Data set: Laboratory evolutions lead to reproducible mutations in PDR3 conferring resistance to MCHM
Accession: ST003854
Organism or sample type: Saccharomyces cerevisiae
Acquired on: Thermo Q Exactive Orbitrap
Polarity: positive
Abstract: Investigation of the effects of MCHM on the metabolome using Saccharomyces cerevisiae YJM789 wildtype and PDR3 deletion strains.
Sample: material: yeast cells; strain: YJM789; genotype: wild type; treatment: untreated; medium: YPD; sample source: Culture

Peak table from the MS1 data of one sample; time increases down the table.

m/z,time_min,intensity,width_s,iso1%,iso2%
166.955,3.82,1.5e5,8,-,-
122.543,3.82,1.4e5,14,-,-
247.965,3.82,1.3e5,5,-,-
124.016,3.82,1.1e5,23,-,-
280.002,3.82,1.1e5,24,-,-
307.083,3.82,1.0e5,13,-,-
117.028,3.82,1.0e5,25,-,-
166.004,3.82,9.5e4,4,-,-
198.018,3.82,8.5e4,6,-,-
193.999,3.82,8.4e4,5,-,-
285.965,3.82,8.3e4,8,-,-
143.040,3.83,2.0e6,14,-,-
165.983,3.83,6.7e5,22,-,-
153.011,3.83,1.5e5,33,-,-
246.989,3.83,1.5e5,35,-,-
260.675,3.83,1.2e5,19,-,-
181.052,3.83,1.2e5,14,-,-
121.072,3.83,1.1e5,27,-,-
114.517,3.83,1.1e5,22,-,-
197.012,3.83,9.9e4,14,-,-
182.004,3.83,9.3e4,8,-,-
92.523,3.83,8.5e4,4,-,-
112.536,3.83,7.6e4,6,-,-
233.175,3.85,1.6e6,111,-,-
199.030,3.85,1.2e6,62,9,-
227.983,3.85,1.1e6,67,-,-
251.950,3.85,1.8e5,29,-,-
126.030,3.85,1.6e5,10,-,-
205.962,3.85,1.4e5,34,-,-
242.894,3.85,1.2e5,8,-,-
110.037,3.85,8.7e4,10,-,-
156.508,3.85,8.6e4,7,-,-
117.028,3.85,8.2e4,4,-,-
110.004,3.85,8.1e4,7,-,-
110.017,3.86,3.3e5,18,-,-
251.960,3.86,2.3e5,34,-,-
169.998,3.86,2.2e5,34,-,-
265.975,3.86,2.1e5,58,-,-
128.951,3.86,2.0e5,38,-,-
102.014,3.86,1.9e5,33,-,-
238.928,3.86,1.6e5,30,-,-
120.025,3.86,1.3e5,14,-,-
205.017,3.86,1.0e5,14,-,-
217.004,3.86,9.1e4,15,-,-
253.953,3.86,9.0e4,14,-,-
225.030,3.86,8.9e4,17,-,-
164.995,3.86,8.6e4,6,-,-
218.994,3.87,5.3e5,34,-,-
68.994,3.87,4.7e5,13,-,-
318.851,3.87,1.6e5,5,-,-
177.967,3.87,1.4e5,30,-,-
160.965,3.87,1.4e5,34,-,-
204.025,3.87,1.2e5,29,-,-
305.994,3.87,1.2e5,34,-,-
70.511,3.87,1.1e5,4,-,-
159.965,3.87,9.4e4,9,-,-
119.523,3.89,1.7e6,6,-,-
91.024,3.89,5.3e5,4,-,-
260.996,3.89,3.6e5,40,-,-
307.411,3.89,1.7e5,4,-,-
409.546,3.89,1.4e5,5,-,-
168.123,3.89,1.1e5,36,-,-
174.014,3.89,1.0e5,4,-,-
139.050,3.89,1.0e5,13,-,-
234.132,3.89,7.4e4,10,-,-
127.039,3.90,4.7e5,4,-,-
165.076,3.90,3.9e5,2,-,-
126.055,3.90,2.3e5,15,-,-
129.055,3.90,2.2e5,6,-,-
143.034,3.90,1.9e5,18,-,-
86.061,3.90,1.9e5,52,-,-
125.535,3.90,1.7e5,4,-,-
209.946,3.90,1.7e5,34,-,-
315.406,3.90,1.5e5,14,-,-
84.067,3.90,1.3e5,15,-,-
138.055,3.90,1.2e5,8,-,-
96.045,3.90,1.2e5,10,-,-
69.046,3.90,1.1e5,17,-,-
125.071,3.90,9.7e4,23,-,-
127.087,3.90,9.3e4,15,-,-
403.233,3.90,9.2e4,30,-,-
199.976,3.90,8.4e4,18,-,-
222.017,3.90,8.3e4,8,-,-
222.113,3.90,8.1e4,7,-,-
156.102,3.90,7.8e4,14,-,-
174.088,3.90,6.3e4,12,-,-
90.092,3.92,2.1e5,43,-,-
61.048,3.92,1.8e5,14,-,-
253.963,3.92,1.7e5,33,-,-
99.081,3.92,1.0e5,9,-,-
181.040,3.92,9.6e4,5,-,-
90.977,3.92,6.8e4,5,-,-
294.980,3.92,6.7e4,8,-,-
194.118,3.93,4.9e5,42,-,-
354.717,3.93,2.8e5,4,-,-
342.190,3.93,1.6e5,4,-,-
61.034,3.93,1.6e5,27,-,-
297.242,3.93,8.6e4,26,-,-
62.047,3.93,7.8e4,18,-,-
160.079,3.93,7.2e4,19,-,-
158.118,3.93,7.1e4,10,-,-
547.400,3.94,1.0e6,22,39,-
362.703,3.94,1.2e5,3,-,-
199.996,3.94,1.1e5,6,-,-
247.154,3.94,9.7e4,18,-,-
279.159,3.94,9.4e4,35,-,-
569.381,3.94,7.3e4,9,-,-
89.080,3.94,7.3e4,56,-,-
55.055,3.94,5.4e4,9,-,-
132.066,3.96,3.6e5,57,-,-
124.040,3.96,3.2e5,53,-,-
155.082,3.96,1.2e5,13,-,-
142.050,3.96,1.2e5,37,-,-
85.061,3.96,1.0e5,18,-,-
152.071,3.96,9.3e4,10,-,-
140.082,3.96,7.4e4,11,-,-
145.097,3.96,7.1e4,36,-,-
375.238,3.96,6.7e4,21,-,-
62.038,3.97,5.6e5,126,-,-
97.077,3.97,2.8e5,34,-,-
83.053,3.97,2.0e5,25,-,-
243.102,3.97,2.0e5,46,-,-
196.155,3.97,9.9e4,38,-,-
127.050,3.97,6.7e4,15,-,-
129.074,3.97,6.1e4,8,-,-
113.071,3.97,5.3e4,12,-,-
83.039,3.98,1.5e5,18,-,-
118.050,3.98,8.7e4,6,-,-
227.164,3.98,7.3e4,28,-,-
353.172,3.98,5.4e4,5,-,-
282.911,4.00,6.5e4,14,-,-
61.027,4.00,6.4e4,14,-,-
295.152,4.00,6.3e4,18,-,-
209.154,4.00,6.1e4,18,-,-
150.059,4.00,6.0e4,4,-,-
565.566,4.00,5.8e4,7,-,-
174.076,4.00,5.5e4,8,-,-
117.066,4.01,7.8e4,33,-,-
62.061,4.01,6.7e4,17,-,-
295.206,4.01,5.6e4,7,-,-
239.128,4.01,4.2e4,10,-,-
84.058,4.02,1.5e6,39,-,-
391.284,4.02,2.8e5,51,-,-
229.144,4.02,8.9e4,22,-,-
172.153,4.02,7.4e4,47,-,-
239.164,4.02,5.9e4,10,-,-
167.107,4.02,5.7e4,14,-,-
369.189,4.02,5.6e4,10,-,-
210.170,4.02,4.7e4,9,-,-
72.045,4.04,8.0e4,55,-,-
149.064,4.04,5.5e4,17,-,-
215.980,4.04,5.5e4,8,-,-
131.054,4.05,7.2e4,11,-,-
191.164,4.05,6.7e4,18,-,-
185.118,4.05,5.9e4,10,-,-
299.258,4.05,5.6e4,7,-,-
183.966,4.06,5.5e4,7,-,-
69.071,4.06,4.0e4,6,-,-
368.264,4.06,4.0e4,6,-,-
127.076,4.08,5.4e4,11,-,-
421.262,4.08,5.0e4,7,-,-
83.059,4.09,1.2e6,14,-,-
133.086,4.09,5.7e4,6,-,-
83.050,4.10,4.7e5,17,-,-
446.254,4.10,6.4e4,18,-,-
129.128,4.10,6.1e4,11,-,-
322.186,4.10,5.4e4,13,-,-
59.050,4.10,5.3e4,15,-,-
74.097,4.12,1.2e6,8,-,-
83.064,4.12,1.0e6,10,-,-
83.072,4.12,3.7e5,12,-,-
369.352,4.12,2.5e5,9,30,-
275.258,4.12,1.8e5,19,-,-
332.194,4.12,1.1e5,42,-,-
211.133,4.12,7.4e4,34,-,-
303.144,4.13,1.3e5,10,-,-
197.118,4.13,7.2e4,28,-,-
303.290,4.13,6.8e4,15,-,-
269.211,4.13,5.8e4,19,-,-
131.071,4.13,4.6e4,12,-,-
285.133,4.14,1.2e5,10,-,-
345.154,4.14,9.9e4,10,-,-
269.176,4.14,5.9e4,9,-,-
277.105,4.16,7.3e4,20,-,-
195.102,4.16,5.7e4,19,-,-
305.137,4.17,6.6e4,10,-,-
98.097,4.17,5.9e4,21,-,-
373.186,4.18,3.4e5,10,21,-
139.112,4.18,5.8e4,43,-,-
237.170,4.18,5.0e4,11,-,-
213.112,4.18,4.5e4,8,-,-
199.170,4.20,7.1e4,18,-,-
338.342,4.20,6.7e4,41,-,-
195.138,4.20,5.7e4,26,-,-
89.060,4.20,5.3e4,27,-,-
338.218,4.20,5.2e4,13,-,-
60.047,4.20,5.1e4,4,-,-
221.186,4.22,6.9e4,21,-,-
364.306,4.22,5.7e4,11,-,-
340.261,4.22,5.3e4,9,-,-
